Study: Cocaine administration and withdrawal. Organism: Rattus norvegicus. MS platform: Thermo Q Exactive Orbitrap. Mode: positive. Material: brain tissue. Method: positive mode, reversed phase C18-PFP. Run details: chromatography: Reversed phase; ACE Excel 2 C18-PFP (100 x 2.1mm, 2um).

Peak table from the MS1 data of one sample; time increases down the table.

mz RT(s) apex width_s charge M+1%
301.0 35 4.6e4 2 - -
309.2 35 3.2e4 4 - -
389.0 36 3.7e4 2 - -
489.0 36 3.7e4 5 - -
756.9 36 3.3e4 4 - -
760.5 36 3.2e4 3 - -
660.3 36 3.0e4 6 - -
97.1 36 8.5e4 4 - -
81.2 36 6.3e4 4 - -
557.1 36 3.4e4 3 - -
678.9 36 3.1e4 3 - -
849.9 36 3.1e4 4 - -
745.9 36 3.0e4 2 - -
778.6 36 3.0e4 5 - -
800.5 37 3.8e4 4 - -
99.1 37 3.7e4 3 - -
734.7 37 3.6e4 5 - -
992.6 37 3.2e4 4 - -
643.6 37 3.2e4 4 - -
632.7 37 3.0e4 4 - -
243.0 37 1.1e5 3 - -
159.1 37 8.4e4 3 - -
80.3 37 7.7e4 4 - -
310.8 37 6.7e4 5 - -
223.2 37 5.9e4 4 - -
614.7 37 5.3e4 3 - -
519.8 37 5.3e4 3 - -
714.9 37 5.3e4 4 - -
462.8 37 5.2e4 3 - -
571.7 37 5.2e4 2 - -
775.6 37 5.0e4 3 - -
682.8 37 4.7e4 3 - -
551.7 37 4.7e4 2 1 55
680.7 37 4.6e4 6 - -
694.6 37 4.5e4 6 - -
503.8 37 4.1e4 3 - -
970.7 37 3.7e4 2 - -
428.9 37 3.2e4 4 - -
765.7 37 3.0e4 4 - -
326.8 37 1.5e5 2 - -
